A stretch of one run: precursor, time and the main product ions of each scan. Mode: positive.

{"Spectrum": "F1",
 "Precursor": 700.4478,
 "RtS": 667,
 "ms2": {"191.141": 0.08,"327.081": 0.16,"431.139": 0.17,"453.216": 0.26,"454.240": 0.06,"479.238": 0.08,"557.279": 0.54,"558.286": 0.11,"559.286": 0.06,"579.358": 0.25,"580.358": 0.14,"605.382": 0.20,"606.385": 0.07,"607.380": 0.07,"683.423": 1.00,"684.425": 0.55,"685.428": 0.13,"697.431": 0.06}}

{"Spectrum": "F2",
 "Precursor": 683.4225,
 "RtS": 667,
 "ms2": {"239.054": 0.44,"241.067": 0.23,"327.082": 0.47,"384.324": 0.21,"431.148": 0.25,"453.216": 1.00,"479.239": 0.35,"495.263": 0.42,"551.327": 0.28,"552.334": 0.22,"557.279": 0.74,"558.289": 0.33,"579.352": 0.50,"580.379": 0.23,"605.381": 0.72,"607.387": 0.21,"680.489": 0.20,"683.424": 0.81}}

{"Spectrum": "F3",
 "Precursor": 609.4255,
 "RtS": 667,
 "ms2": {"201.163": 0.06,"239.097": 0.07,"247.212": 0.07,"266.998": 0.05,"277.151": 0.05,"279.163": 0.09,"286.014": 0.08,"299.055": 0.15,"327.229": 0.06,"355.065": 0.37,"356.076": 0.19,"357.100": 0.06,"400.991": 0.06,"418.992": 0.05,"419.985": 0.05,"421.218": 0.06,"607.410": 0.06,"609.429": 1.00}}

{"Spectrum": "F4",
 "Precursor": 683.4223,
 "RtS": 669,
 "ms2": {"192.176": 0.16,"193.048": 0.20,"327.076": 0.70,"339.299": 0.19,"431.139": 1.00,"453.217": 0.66,"454.218": 0.43,"479.234": 0.64,"480.242": 0.33,"557.276": 0.77,"558.289": 0.26,"579.365": 0.71,"580.368": 0.32,"605.373": 0.74,"606.381": 0.34,"636.443": 0.22,"649.441": 0.18,"683.432": 0.94}}

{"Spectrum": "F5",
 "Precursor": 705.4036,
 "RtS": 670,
 "ms2": {"245.115": 0.01,"286.149": 0.02,"304.157": 0.03,"305.156": 0.01,"322.166": 0.03,"350.163": 0.03,"355.070": 0.01,"434.288": 0.04,"435.301": 0.01,"462.287": 0.02,"546.421": 0.02,"558.291": 0.01,"579.371": 0.01,"606.374": 0.01,"684.416": 0.02,"685.424": 0.03,"703.519": 0.01,"705.403": 1.00}}

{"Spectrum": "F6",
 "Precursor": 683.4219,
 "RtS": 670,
 "ms2": {"216.187": 0.19,"327.083": 0.86,"353.095": 0.40,"431.142": 0.59,"432.146": 0.19,"453.219": 1.00,"465.216": 0.18,"479.240": 0.82,"480.244": 0.43,"495.264": 0.18,"557.282": 0.64,"579.352": 0.66,"580.369": 0.29,"605.385": 0.80,"606.374": 0.23,"607.380": 0.20,"649.417": 0.25,"683.419": 0.81}}

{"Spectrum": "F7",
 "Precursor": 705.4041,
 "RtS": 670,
 "ms2": {"245.121": 0.01,"286.143": 0.01,"304.153": 0.03,"305.158": 0.01,"322.165": 0.04,"350.157": 0.02,"351.163": 0.01,"434.290": 0.03,"453.226": 0.01,"462.283": 0.02,"558.294": 0.02,"559.286": 0.02,"579.365": 0.01,"580.366": 0.01,"581.366": 0.02,"685.432": 0.02,"703.512": 0.02,"705.404": 1.00}}

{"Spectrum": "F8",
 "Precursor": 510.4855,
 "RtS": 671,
 "ms2": {"193.196": 0.05,"207.015": 0.05,"226.224": 0.04,"240.239": 0.03,"245.033": 0.04,"254.247": 1.00,"255.245": 0.14,"256.237": 0.05,"282.276": 0.33,"283.290": 0.04,"285.060": 0.05,"289.784": 0.04,"310.310": 0.06,"313.148": 0.05,"317.794": 0.05,"358.350": 0.05,"373.294": 0.04,"492.257": 0.04}}

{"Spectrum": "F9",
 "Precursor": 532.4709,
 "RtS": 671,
 "ms2": {"191.099": 0.76,"234.098": 0.69,"294.177": 0.35,"334.148": 1.00,"341.186": 0.56,"347.145": 0.59,"366.319": 0.70,"413.207": 0.70,"435.323": 0.76,"442.400": 0.89,"477.243": 0.49,"486.325": 0.57}}

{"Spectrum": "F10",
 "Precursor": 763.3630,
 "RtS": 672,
 "ms2": {"184.074": 0.39,"221.079": 0.17,"239.101": 0.42,"281.050": 0.24,"283.053": 0.21,"299.064": 0.29,"300.068": 0.46,"301.059": 0.34,"359.027": 0.44,"360.029": 0.19,"389.243": 0.25,"415.032": 0.28,"416.045": 0.18,"417.037": 0.23,"705.405": 1.00,"705.497": 0.17,"706.404": 0.52,"707.417": 0.23}}

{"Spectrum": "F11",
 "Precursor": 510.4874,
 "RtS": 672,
 "ms2": {"179.104": 0.06,"197.978": 0.07,"226.214": 0.06,"249.163": 0.07,"254.246": 1.00,"254.286": 0.07,"255.246": 0.36,"268.284": 0.06,"272.260": 0.42,"282.282": 0.12,"283.285": 0.08,"283.832": 0.06,"300.298": 0.05,"310.317": 0.05,"331.223": 0.05,"365.061": 0.05,"426.804": 0.08,"507.341": 0.08}}

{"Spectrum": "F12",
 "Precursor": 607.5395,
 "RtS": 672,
 "ms2": {"239.094": 0.22,"266.994": 0.09,"270.959": 0.09,"281.053": 0.16,"285.009": 0.49,"299.059": 0.36,"309.305": 0.16,"333.290": 0.39,"351.302": 0.48,"355.072": 1.00,"356.073": 0.14,"359.027": 0.14,"369.313": 0.20,"400.990": 0.17,"415.031": 0.19,"418.995": 0.14,"420.029": 0.10,"605.382": 0.11}}

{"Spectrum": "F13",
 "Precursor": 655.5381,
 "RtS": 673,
 "ms2": {"185.012": 0.05,"229.029": 0.04,"288.279": 0.04,"327.088": 0.05,"343.308": 0.05,"373.282": 0.35,"374.277": 0.05,"415.204": 0.04,"487.308": 0.05,"539.407": 0.03,"541.409": 0.05,"589.449": 0.04,"593.451": 0.04,"635.409": 0.04,"646.050": 0.05,"652.437": 0.08,"653.464": 0.04,"655.544": 1.00}}

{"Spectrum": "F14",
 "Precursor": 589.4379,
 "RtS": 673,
 "ms2": {"231.087": 0.11,"240.247": 0.16,"283.257": 0.16,"308.294": 0.13,"309.119": 0.33,"310.127": 0.18,"369.264": 0.13,"387.057": 0.10,"449.281": 1.00,"450.283": 0.31,"468.299": 0.15,"496.196": 0.11,"536.858": 0.11,"562.489": 0.12,"571.554": 0.10,"587.511": 0.15,"587.554": 0.14,"589.443": 0.66}}

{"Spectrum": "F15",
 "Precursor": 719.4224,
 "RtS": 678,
 "ms2": {"257.098": 0.04,"276.147": 0.06,"355.064": 0.04,"395.270": 0.06,"455.237": 0.04,"491.405": 0.06,"551.323": 0.06,"552.815": 0.04,"579.372": 0.17,"579.524": 0.04,"602.523": 0.05,"651.479": 0.07,"668.117": 0.05,"698.417": 0.05,"699.435": 0.08,"706.503": 0.10,"716.499": 0.06,"719.425": 1.00}}

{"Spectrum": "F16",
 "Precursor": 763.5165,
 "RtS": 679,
 "ms2": {"184.074": 0.38,"204.150": 0.13,"295.182": 0.12,"351.216": 0.15,"391.157": 0.14,"495.157": 0.12,"496.260": 0.21,"496.334": 0.14,"590.377": 0.12,"603.524": 0.14,"607.380": 0.13,"608.421": 0.17,"625.508": 0.17,"635.357": 0.16,"664.314": 1.00,"666.325": 0.28,"702.417": 0.14,"761.064": 0.24}}

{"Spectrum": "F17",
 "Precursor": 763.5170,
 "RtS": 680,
 "ms2": {"418.994": 0.11,"454.293": 0.13,"505.345": 0.13,"552.345": 0.13,"603.600": 0.12,"607.383": 0.34,"608.256": 0.24,"608.393": 0.31,"625.512": 0.22,"637.365": 0.13,"648.287": 0.39,"649.294": 0.22,"663.473": 0.13,"664.322": 1.00,"664.459": 0.19,"665.332": 0.38,"685.429": 0.14,"696.314": 0.35}}

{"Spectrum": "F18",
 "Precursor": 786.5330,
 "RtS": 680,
 "ms2": {"184.074": 0.91,"185.079": 0.06,"237.076": 0.07,"313.110": 0.06,"495.264": 0.23,"495.365": 0.11,"496.262": 0.19,"497.267": 0.10,"551.327": 1.00,"552.324": 0.45,"553.333": 0.15,"554.343": 0.09,"607.386": 0.81,"608.402": 0.22,"663.445": 0.14,"664.460": 0.07,"667.319": 0.07,"767.406": 0.06}}

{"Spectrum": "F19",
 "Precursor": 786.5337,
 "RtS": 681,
 "ms2": {"184.073": 1.00,"272.152": 0.06,"495.263": 0.31,"496.273": 0.10,"502.316": 0.07,"520.326": 0.06,"551.330": 0.93,"552.332": 0.41,"553.348": 0.11,"607.389": 0.72,"608.395": 0.34,"609.425": 0.11,"662.442": 0.05,"663.454": 0.31,"664.453": 0.19,"665.329": 0.06,"722.473": 0.06,"782.889": 0.07}}

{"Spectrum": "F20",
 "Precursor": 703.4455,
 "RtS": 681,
 "ms2": {"278.240": 0.04,"358.071": 0.04,"377.192": 0.06,"388.265": 0.05,"495.258": 0.04,"533.274": 0.03,"537.409": 0.07,"551.348": 0.03,"579.355": 0.05,"607.386": 0.04,"608.400": 0.04,"668.308": 0.04,"670.505": 0.04,"685.436": 1.00,"686.435": 0.54,"687.447": 0.15,"688.475": 0.04,"701.405": 0.05}}

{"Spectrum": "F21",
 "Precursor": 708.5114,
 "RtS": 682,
 "ms2": {"217.104": 0.07,"439.206": 0.12,"495.266": 0.72,"496.276": 0.26,"497.270": 0.06,"551.327": 0.84,"552.332": 0.44,"553.336": 0.09,"607.392": 1.00,"608.394": 0.47,"647.413": 0.11,"648.422": 0.07,"663.447": 0.22,"664.465": 0.21,"687.457": 0.09,"705.500": 0.06,"706.410": 0.16,"706.521": 0.09}}

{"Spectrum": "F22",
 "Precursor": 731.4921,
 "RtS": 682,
 "ms2": {"495.266": 0.15,"496.265": 0.08,"551.323": 0.09,"591.333": 0.08,"607.394": 0.20,"647.422": 0.38,"648.423": 0.14,"662.455": 0.09,"663.450": 0.10,"664.451": 0.13,"686.442": 0.72,"687.448": 1.00,"688.437": 0.17,"705.376": 0.07,"722.381": 0.10,"727.487": 0.11,"728.480": 0.22,"729.473": 0.09}}

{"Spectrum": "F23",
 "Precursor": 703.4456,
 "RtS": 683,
 "ms2": {"287.007": 0.06,"301.063": 0.06,"311.299": 0.05,"328.085": 0.08,"355.065": 0.08,"359.027": 0.08,"377.317": 0.05,"406.336": 0.05,"495.257": 0.07,"551.322": 0.11,"561.484": 0.07,"579.360": 0.05,"607.406": 0.06,"685.441": 1.00,"685.544": 0.06,"686.439": 0.41,"687.446": 0.16,"703.443": 0.06}}

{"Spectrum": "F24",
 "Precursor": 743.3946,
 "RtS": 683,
 "ms2": {"265.252": 0.05,"495.265": 0.07,"551.331": 0.08,"603.541": 0.06,"603.893": 0.04,"604.538": 0.04,"607.389": 0.08,"685.435": 1.00,"685.784": 0.04,"686.439": 0.29,"687.439": 0.14,"691.443": 0.05,"697.449": 0.04,"703.446": 0.04,"740.526": 0.06,"740.589": 0.05,"741.488": 0.08,"741.537": 0.05}}

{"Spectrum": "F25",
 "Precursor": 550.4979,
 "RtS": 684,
 "ms2": {"177.168": 0.25,"178.173": 0.16,"194.153": 0.15,"196.170": 0.35,"203.180": 0.20,"210.188": 0.19,"217.191": 0.14,"222.184": 0.27,"234.185": 0.15,"236.200": 0.18,"250.217": 0.16,"278.248": 0.35,"344.289": 0.15,"346.313": 0.28,"347.312": 0.19,"382.337": 0.17,"532.484": 0.15,"550.501": 1.00}}

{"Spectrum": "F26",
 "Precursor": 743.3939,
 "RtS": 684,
 "ms2": {"200.087": 0.07,"322.278": 0.06,"350.174": 0.05,"406.216": 0.06,"477.243": 0.05,"498.368": 0.06,"551.336": 0.09,"552.323": 0.05,"557.508": 0.05,"603.541": 0.10,"607.395": 0.08,"652.443": 0.06,"685.435": 1.00,"685.557": 0.06,"685.695": 0.07,"686.436": 0.32,"687.445": 0.29,"741.507": 0.09}}

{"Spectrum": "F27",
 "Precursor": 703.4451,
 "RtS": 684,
 "ms2": {"221.155": 0.08,"225.045": 0.15,"271.121": 0.13,"299.056": 0.08,"322.217": 0.08,"343.037": 0.08,"355.081": 0.07,"358.082": 0.07,"359.026": 0.09,"539.304": 0.07,"579.354": 0.10,"581.349": 0.07,"665.396": 0.07,"685.436": 1.00,"686.439": 0.62,"687.447": 0.19,"701.525": 0.08,"701.587": 0.07}}

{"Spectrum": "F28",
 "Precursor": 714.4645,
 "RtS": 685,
 "ms2": {"286.145": 0.12,"431.142": 0.31,"432.135": 0.13,"467.231": 0.13,"479.241": 0.22,"493.256": 0.15,"535.289": 0.17,"557.283": 0.30,"572.306": 0.20,"593.377": 0.48,"619.384": 0.50,"619.464": 0.12,"645.562": 0.16,"647.558": 0.15,"697.439": 1.00,"698.444": 0.38,"711.583": 0.27,"712.586": 0.13}}

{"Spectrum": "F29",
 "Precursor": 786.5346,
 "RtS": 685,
 "ms2": {"184.074": 1.00,"185.077": 0.13,"192.005": 0.08,"259.051": 0.05,"421.122": 0.05,"495.277": 0.08,"551.336": 0.17,"552.331": 0.07,"553.333": 0.06,"605.449": 0.05,"607.385": 0.18,"608.387": 0.05,"608.573": 0.05,"669.391": 0.05,"719.427": 0.07,"727.494": 0.11,"773.460": 0.07,"784.581": 0.11}}

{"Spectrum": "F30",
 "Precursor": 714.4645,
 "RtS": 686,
 "ms2": {"319.066": 0.11,"353.104": 0.11,"380.277": 0.14,"386.299": 0.11,"431.155": 0.17,"480.247": 0.11,"540.333": 0.13,"571.309": 0.13,"593.381": 0.22,"594.381": 0.16,"619.393": 0.41,"620.380": 0.17,"645.547": 0.17,"681.512": 0.11,"697.442": 1.00,"698.447": 0.40,"699.440": 0.19,"712.582": 0.15}}

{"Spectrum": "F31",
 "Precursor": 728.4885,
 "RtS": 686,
 "ms2": {"251.060": 0.03,"262.064": 0.03,"325.085": 0.04,"335.223": 0.03,"446.273": 0.03,"498.283": 0.03,"551.328": 0.03,"552.318": 0.04,"565.022": 0.03,"608.401": 0.04,"673.572": 0.03,"685.438": 1.00,"686.443": 0.37,"687.436": 0.14,"688.424": 0.03,"711.448": 0.03,"726.557": 0.04,"728.488": 0.38}}

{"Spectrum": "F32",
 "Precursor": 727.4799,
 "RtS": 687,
 "ms2": {"235.096": 0.03,"279.057": 0.04,"302.878": 0.04,"409.345": 0.04,"429.280": 0.03,"445.234": 0.04,"495.262": 0.03,"546.221": 0.06,"553.327": 0.05,"580.368": 0.04,"658.478": 0.04,"685.437": 1.00,"686.439": 0.58,"687.431": 0.12,"706.509": 0.04,"723.561": 0.03,"725.720": 0.04,"727.488": 0.80}}

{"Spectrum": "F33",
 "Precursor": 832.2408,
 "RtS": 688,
 "ms2": {"239.094": 0.24,"281.050": 0.20,"299.061": 0.45,"300.058": 0.10,"301.064": 0.13,"355.069": 1.00,"356.073": 0.42,"359.029": 0.15,"360.024": 0.10,"373.076": 0.09,"400.988": 0.08,"415.034": 0.14,"417.031": 0.12,"418.993": 0.15,"429.091": 0.15,"503.113": 0.08,"829.618": 0.21,"830.620": 0.12}}

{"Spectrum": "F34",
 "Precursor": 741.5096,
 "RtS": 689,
 "ms2": {"243.141": 0.13,"259.255": 0.11,"271.114": 0.17,"325.305": 0.24,"326.310": 0.12,"342.162": 0.16,"573.190": 0.11,"599.494": 0.16,"603.532": 0.33,"603.570": 0.18,"604.570": 0.12,"674.593": 0.11,"685.431": 0.16,"685.546": 0.13,"686.420": 0.20,"697.476": 0.17,"738.063": 0.11,"741.500": 1.00}}

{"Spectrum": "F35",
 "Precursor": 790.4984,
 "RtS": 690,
 "ms2": {"184.072": 0.53,"185.074": 0.24,"543.265": 0.39,"551.319": 0.25,"557.282": 0.20,"576.516": 0.23,"647.346": 0.19,"669.410": 1.00,"670.407": 0.22,"673.482": 0.30,"695.414": 0.22,"695.468": 0.22,"697.422": 0.18,"722.560": 0.18,"731.537": 0.21,"758.481": 0.18,"773.478": 0.42,"774.467": 0.25}}

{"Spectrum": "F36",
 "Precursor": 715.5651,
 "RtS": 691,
 "ms2": {"189.133": 0.28,"211.145": 0.30,"325.164": 0.29,"386.289": 0.27,"433.308": 0.69,"434.308": 0.32,"435.323": 0.99,"436.325": 0.38,"439.203": 0.29,"467.236": 0.27,"477.327": 0.25,"479.235": 0.24,"577.536": 0.26,"593.383": 0.42,"619.391": 0.27,"697.437": 0.71,"698.445": 0.84,"715.559": 1.00}}

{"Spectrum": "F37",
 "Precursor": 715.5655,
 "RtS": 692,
 "ms2": {"184.070": 0.38,"195.111": 0.35,"237.162": 0.34,"378.313": 0.30,"380.344": 0.33,"381.339": 0.32,"414.187": 0.38,"433.313": 0.49,"435.326": 0.93,"436.327": 0.57,"493.247": 0.34,"558.291": 0.35,"619.381": 0.33,"645.535": 0.46,"697.436": 0.58,"698.445": 0.81,"713.582": 0.35,"715.572": 1.00}}

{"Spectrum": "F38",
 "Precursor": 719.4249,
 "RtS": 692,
 "ms2": {"271.128": 0.12,"276.167": 0.12,"371.238": 0.09,"437.317": 0.11,"493.290": 0.09,"577.530": 0.11,"578.508": 0.12,"579.348": 0.49,"594.381": 0.10,"646.359": 0.10,"697.996": 0.09,"705.512": 0.34,"706.512": 0.11,"715.574": 0.09,"716.567": 0.17,"717.569": 0.11,"717.827": 0.11,"719.424": 1.00}}

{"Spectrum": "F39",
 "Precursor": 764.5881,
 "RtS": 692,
 "ms2": {"175.149": 0.07,"203.176": 0.08,"230.128": 0.08,"291.085": 0.10,"314.145": 0.10,"382.222": 0.08,"603.536": 0.12,"605.473": 0.09,"625.525": 0.08,"626.509": 0.08,"695.537": 0.08,"706.489": 0.16,"706.639": 1.00,"707.635": 0.38,"708.632": 0.11,"744.177": 0.10,"760.547": 0.19,"761.033": 0.09}}

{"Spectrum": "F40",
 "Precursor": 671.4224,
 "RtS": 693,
 "ms2": {"215.051": 0.07,"243.208": 0.08,"267.165": 0.10,"297.277": 0.07,"345.236": 0.07,"387.301": 0.07,"390.287": 0.07,"470.985": 0.09,"524.307": 0.12,"545.399": 0.12,"610.360": 0.06,"613.557": 0.07,"615.604": 0.07,"641.031": 0.08,"669.452": 0.08,"669.556": 0.12,"669.918": 0.07,"671.415": 1.00}}

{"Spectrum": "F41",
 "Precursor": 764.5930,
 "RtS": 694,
 "ms2": {"173.064": 0.09,"579.362": 0.09,"603.529": 0.10,"606.477": 0.11,"607.481": 0.12,"622.501": 0.09,"625.522": 0.23,"626.508": 0.11,"628.237": 0.09,"705.494": 0.14,"706.630": 1.00,"707.632": 0.70,"708.634": 0.17,"761.557": 0.09,"762.504": 0.10,"762.585": 0.26,"762.794": 0.08,"764.598": 0.08}}

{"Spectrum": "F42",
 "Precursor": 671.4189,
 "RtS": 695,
 "ms2": {"266.256": 0.03,"297.305": 0.03,"298.275": 0.03,"299.302": 0.04,"319.214": 0.03,"358.070": 0.03,"383.367": 0.04,"506.267": 0.03,"524.291": 0.03,"525.296": 0.03,"529.383": 0.03,"573.521": 0.03,"612.565": 0.03,"615.587": 0.05,"650.441": 0.04,"651.439": 0.04,"669.544": 0.09,"671.419": 1.00}}

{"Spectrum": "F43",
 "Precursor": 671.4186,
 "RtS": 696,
 "ms2": {"184.079": 0.08,"241.061": 0.08,"264.271": 0.06,"393.325": 0.10,"394.321": 0.06,"399.010": 0.05,"505.386": 0.05,"525.292": 0.05,"589.405": 0.05,"590.497": 0.05,"612.445": 0.05,"623.322": 0.06,"625.372": 0.07,"629.493": 0.07,"633.314": 0.05,"668.127": 0.10,"669.549": 0.19,"671.424": 1.00}}

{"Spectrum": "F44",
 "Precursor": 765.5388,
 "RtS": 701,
 "ms2": {"398.299": 0.10,"504.390": 0.10,"526.841": 0.11,"623.499": 0.11,"625.534": 0.11,"630.752": 0.09,"646.542": 0.11,"651.467": 0.12,"665.956": 0.10,"703.613": 0.10,"706.627": 1.00,"707.642": 0.23,"727.490": 0.13,"747.554": 0.10,"762.588": 0.27,"763.529": 0.27,"763.582": 0.22,"765.539": 0.85}}

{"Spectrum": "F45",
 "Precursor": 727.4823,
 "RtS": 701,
 "ms2": {"197.076": 0.08,"199.144": 0.09,"271.154": 0.06,"283.171": 0.07,"283.240": 0.06,"335.142": 0.06,"335.217": 0.09,"359.715": 0.08,"360.283": 0.08,"375.313": 0.13,"377.328": 0.09,"381.298": 0.08,"413.256": 0.08,"607.383": 0.08,"685.420": 0.30,"711.453": 0.16,"725.568": 0.07,"727.481": 1.00}}

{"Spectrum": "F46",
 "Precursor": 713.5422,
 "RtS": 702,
 "ms2": {"194.111": 0.28,"201.096": 0.16,"207.114": 0.17,"240.931": 0.21,"277.147": 0.16,"282.149": 0.19,"390.252": 0.16,"431.289": 0.63,"432.298": 0.24,"433.305": 1.00,"434.044": 0.18,"434.314": 0.21,"642.504": 0.18,"686.520": 0.22,"710.561": 0.18,"711.528": 0.65,"711.615": 0.17,"713.543": 0.62}}

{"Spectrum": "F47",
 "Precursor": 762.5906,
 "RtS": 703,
 "ms2": {"184.074": 1.00,"246.224": 0.15,"282.168": 0.14,"395.026": 0.16,"517.340": 0.19,"541.374": 0.14,"606.484": 0.20,"645.542": 0.22,"650.463": 0.55,"691.502": 0.14,"706.620": 0.19,"707.637": 0.28,"721.518": 0.22,"733.501": 0.18,"733.532": 0.19,"759.568": 0.16,"760.568": 0.17,"762.585": 0.59}}

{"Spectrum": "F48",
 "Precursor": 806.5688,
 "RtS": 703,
 "ms2": {"328.086": 0.16,"359.157": 0.20,"383.311": 0.23,"571.330": 0.20,"600.498": 0.20,"601.556": 0.36,"602.518": 0.31,"623.499": 1.00,"624.501": 0.50,"625.512": 0.21,"683.422": 0.74,"684.422": 0.51,"685.427": 0.30,"747.501": 0.65,"748.494": 0.29,"787.487": 0.87,"788.483": 0.36,"806.559": 0.75}}

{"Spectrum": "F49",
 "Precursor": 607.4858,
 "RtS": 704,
 "ms2": {"187.010": 0.11,"215.047": 0.80,"216.057": 0.19,"235.033": 0.13,"237.017": 0.10,"271.107": 1.00,"272.118": 0.05,"280.214": 0.15,"290.121": 0.27,"337.258": 0.17,"403.185": 0.07,"447.944": 0.09,"450.277": 0.10,"450.371": 0.05,"519.447": 0.14,"551.378": 0.10,"561.964": 0.10,"605.502": 0.17}}

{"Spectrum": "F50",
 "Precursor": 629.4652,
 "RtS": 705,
 "ms2": {"225.078": 0.10,"271.111": 0.12,"272.115": 0.14,"294.092": 0.10,"299.080": 0.14,"301.053": 0.14,"327.310": 0.14,"349.159": 0.32,"350.159": 0.13,"355.069": 0.20,"450.104": 0.16,"489.310": 0.51,"490.302": 0.23,"531.310": 0.13,"572.506": 0.13,"581.993": 0.11,"624.361": 0.13,"629.462": 1.00}}

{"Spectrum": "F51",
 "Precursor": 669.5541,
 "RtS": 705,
 "ms2": {"228.185": 0.04,"271.112": 0.06,"295.072": 0.05,"316.878": 0.04,"327.229": 0.04,"364.197": 0.05,"373.282": 0.18,"373.860": 0.04,"374.281": 0.03,"375.288": 0.03,"391.299": 0.05,"417.191": 0.04,"498.163": 0.05,"499.351": 0.05,"555.271": 0.03,"629.462": 0.04,"667.792": 0.04,"669.555": 1.00}}

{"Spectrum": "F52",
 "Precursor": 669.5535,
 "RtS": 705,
 "ms2": {"255.210": 0.02,"273.157": 0.02,"283.256": 0.02,"301.217": 0.02,"309.277": 0.04,"337.117": 0.02,"373.279": 0.14,"374.289": 0.06,"375.297": 0.02,"383.284": 0.02,"411.333": 0.02,"491.325": 0.02,"565.896": 0.02,"629.470": 0.03,"649.440": 0.02,"666.790": 0.03,"667.569": 0.03,"669.553": 1.00}}

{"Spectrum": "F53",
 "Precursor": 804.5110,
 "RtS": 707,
 "ms2": {"410.909": 0.08,"467.255": 0.12,"557.282": 0.21,"579.353": 0.10,"583.313": 0.09,"605.379": 0.10,"623.498": 0.20,"625.524": 0.09,"661.345": 0.13,"683.426": 1.00,"684.423": 0.43,"685.412": 0.12,"710.438": 0.13,"747.496": 0.17,"748.494": 0.10,"787.484": 0.58,"788.474": 0.27,"801.995": 0.08}}

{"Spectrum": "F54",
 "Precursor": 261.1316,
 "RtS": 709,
 "ms2": {"184.097": 0.13,"189.140": 0.19,"215.120": 0.14,"216.151": 0.20,"261.130": 1.00}}

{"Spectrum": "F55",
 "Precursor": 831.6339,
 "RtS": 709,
 "ms2": {"222.088": 0.05,"303.106": 0.06,"308.268": 0.05,"311.290": 0.05,"333.208": 0.07,"391.253": 0.06,"399.348": 0.05,"544.884": 0.05,"569.411": 0.06,"648.513": 0.05,"663.373": 0.06,"687.463": 0.04,"774.573": 0.05,"814.659": 0.05,"827.562": 0.07,"828.587": 0.05,"829.030": 0.06,"831.631": 1.00}}

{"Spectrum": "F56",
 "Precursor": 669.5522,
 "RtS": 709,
 "ms2": {"175.016": 0.12,"221.180": 0.11,"233.155": 0.13,"283.264": 0.10,"297.126": 0.14,"373.282": 0.21,"385.304": 0.13,"403.205": 0.12,"482.286": 0.11,"489.316": 0.09,"504.305": 0.22,"555.070": 0.11,"611.454": 0.09,"614.532": 0.08,"648.627": 0.12,"667.464": 0.08,"667.543": 0.08,"669.551": 1.00}}

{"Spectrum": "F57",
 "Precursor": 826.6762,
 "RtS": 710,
 "ms2": {"193.091": 0.11,"237.043": 0.09,"267.089": 0.21,"285.094": 0.10,"287.093": 0.11,"297.169": 0.10,"307.263": 1.00,"308.273": 0.11,"309.277": 0.94,"310.285": 0.29,"352.224": 0.08,"549.250": 0.08,"555.009": 0.08,"563.373": 0.09,"602.979": 0.07,"715.512": 0.08,"730.525": 0.07,"744.690": 0.08}}

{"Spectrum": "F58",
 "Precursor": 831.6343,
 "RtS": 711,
 "ms2": {"215.164": 0.03,"307.261": 0.03,"308.262": 0.03,"309.281": 0.05,"310.285": 0.05,"323.304": 0.02,"351.242": 0.03,"352.308": 0.03,"354.322": 0.02,"355.259": 0.02,"400.226": 0.03,"447.271": 0.03,"472.296": 0.03,"563.375": 0.04,"682.809": 0.03,"683.422": 0.04,"769.564": 0.02,"831.633": 1.00}}

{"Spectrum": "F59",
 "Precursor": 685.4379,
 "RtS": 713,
 "ms2": {"225.042": 0.14,"285.008": 0.11,"299.060": 0.07,"313.130": 0.06,"343.004": 0.10,"347.206": 0.06,"355.069": 0.12,"356.072": 0.12,"359.029": 0.20,"360.043": 0.13,"362.028": 0.06,"418.991": 0.19,"422.089": 0.06,"431.082": 0.10,"565.362": 0.07,"604.535": 0.06,"665.475": 0.06,"685.438": 1.00}}

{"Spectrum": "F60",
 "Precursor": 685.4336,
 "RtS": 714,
 "ms2": {"231.083": 0.06,"239.095": 0.11,"263.049": 0.06,"299.068": 0.06,"341.018": 0.09,"346.276": 0.06,"355.074": 0.15,"358.082": 0.06,"359.029": 0.29,"360.032": 0.09,"379.045": 0.05,"418.986": 0.06,"429.089": 0.08,"430.094": 0.10,"501.311": 0.05,"505.344": 0.24,"559.517": 0.06,"685.435": 1.00}}

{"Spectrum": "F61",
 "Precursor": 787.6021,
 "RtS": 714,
 "ms2": {"184.073": 0.64,"185.090": 0.05,"206.886": 0.04,"319.084": 0.05,"337.111": 0.04,"355.070": 0.05,"404.187": 0.04,"441.245": 0.03,"558.306": 0.05,"635.528": 0.04,"670.569": 0.04,"689.432": 0.04,"727.558": 0.05,"742.463": 0.05,"784.617": 0.04,"785.586": 0.05,"785.632": 0.04,"787.605": 1.00}}

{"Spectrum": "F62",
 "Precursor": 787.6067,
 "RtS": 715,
 "ms2": {"184.072": 0.34,"219.180": 0.02,"247.246": 0.03,"267.006": 0.03,"285.009": 0.02,"285.109": 0.02,"309.289": 0.02,"310.282": 0.02,"500.011": 0.02,"504.330": 0.03,"579.445": 0.02,"683.424": 0.03,"783.615": 0.02,"784.472": 0.02,"784.559": 0.04,"785.582": 0.05,"786.005": 0.03,"787.605": 1.00}}

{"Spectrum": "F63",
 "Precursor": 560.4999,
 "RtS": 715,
 "ms2": {"233.171": 0.06,"245.250": 0.02,"252.126": 0.07,"274.101": 0.06,"289.175": 0.05,"304.264": 0.14,"318.288": 0.05,"459.234": 0.05,"473.391": 0.04,"500.262": 0.06,"511.350": 0.03,"515.330": 0.05,"525.226": 0.05,"540.507": 0.04,"557.523": 0.06,"558.437": 0.06,"560.503": 1.00}}

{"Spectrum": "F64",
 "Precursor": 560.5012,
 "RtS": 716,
 "ms2": {"277.264": 0.03,"280.266": 0.03,"282.278": 0.07,"283.278": 0.04,"284.295": 0.04,"300.281": 0.03,"301.171": 0.02,"304.267": 0.04,"333.105": 0.07,"367.150": 0.02,"396.989": 0.03,"425.166": 0.04,"445.237": 0.03,"461.275": 0.04,"477.324": 0.03,"503.281": 0.03,"557.314": 0.04,"560.499": 1.00}}

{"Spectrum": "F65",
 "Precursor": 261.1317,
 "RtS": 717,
 "ms2": {"184.102": 0.09,"186.052": 0.14,"204.109": 0.08,"212.101": 0.14,"259.145": 0.06,"261.130": 1.00}}

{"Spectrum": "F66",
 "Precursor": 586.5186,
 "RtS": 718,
 "ms2": {"216.152": 0.19,"282.282": 0.19,"333.164": 0.10,"337.154": 0.14,"383.184": 0.17,"417.229": 0.06,"445.750": 0.07,"496.378": 0.07,"543.954": 0.21,"567.243": 0.14,"583.515": 0.13,"586.519": 1.00}}

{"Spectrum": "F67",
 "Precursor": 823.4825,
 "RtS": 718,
 "ms2": {"236.028": 0.10,"307.270": 0.08,"327.231": 0.15,"439.298": 0.09,"452.388": 0.07,"468.129": 0.11,"554.017": 0.10,"589.555": 0.09,"593.404": 0.10,"613.529": 0.10,"706.679": 0.13,"714.504": 0.20,"721.517": 0.11,"730.540": 0.18,"748.514": 0.09,"762.501": 0.08,"802.501": 0.16,"823.480": 1.00}}

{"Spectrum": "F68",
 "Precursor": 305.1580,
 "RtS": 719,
 "ms2": {"182.080": 0.07,"212.242": 0.07,"215.149": 0.06,"252.203": 0.06,"303.199": 0.05,"305.157": 1.00}}

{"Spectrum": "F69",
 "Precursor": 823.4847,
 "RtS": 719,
 "ms2": {"241.159": 0.07,"265.080": 0.12,"272.112": 0.07,"307.263": 0.12,"309.162": 0.08,"309.279": 0.07,"331.237": 0.07,"413.148": 0.07,"466.836": 0.14,"559.276": 0.08,"685.525": 0.08,"714.494": 0.07,"715.493": 0.14,"729.522": 0.07,"803.504": 0.11,"819.653": 0.15,"820.453": 0.09,"823.488": 1.00}}

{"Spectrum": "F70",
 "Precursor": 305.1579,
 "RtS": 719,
 "ms2": {"188.167": 0.07,"203.151": 0.06,"303.144": 0.08,"305.158": 1.00}}

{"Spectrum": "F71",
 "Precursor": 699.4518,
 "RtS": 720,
 "ms2": {"280.259": 0.08,"297.285": 0.05,"354.971": 0.05,"355.078": 0.05,"357.279": 0.05,"403.210": 0.05,"428.896": 0.07,"487.323": 0.05,"488.325": 0.07,"576.500": 0.08,"586.524": 0.05,"597.505": 0.06,"599.427": 0.05,"629.540": 0.07,"630.550": 0.07,"683.664": 0.07,"696.484": 0.06,"699.454": 1.00}}

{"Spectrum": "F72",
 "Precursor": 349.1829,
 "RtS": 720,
 "ms2": {"226.126": 0.10,"255.256": 0.05,"291.225": 0.07,"306.286": 0.07,"347.167": 0.18,"349.183": 1.00}}

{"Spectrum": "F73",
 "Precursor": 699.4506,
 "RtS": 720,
 "ms2": {"200.067": 0.05,"287.176": 0.05,"355.065": 0.10,"375.252": 0.05,"396.321": 0.04,"405.275": 0.06,"452.973": 0.05,"561.484": 0.06,"573.509": 0.05,"577.514": 0.05,"598.497": 0.05,"599.486": 0.06,"629.539": 0.10,"665.398": 0.05,"690.494": 0.04,"695.528": 0.05,"697.450": 0.06,"699.452": 1.00}}

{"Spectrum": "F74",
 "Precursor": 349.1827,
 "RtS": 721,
 "ms2": {"283.161": 0.10,"305.157": 0.05,"349.182": 1.00}}

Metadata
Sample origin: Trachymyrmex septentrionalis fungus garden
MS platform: maXis
Extract: dichloromethane/methanol
Material: fungus garden
Method: C18 reversed phase, ESI, maXis Q-TOF
Study: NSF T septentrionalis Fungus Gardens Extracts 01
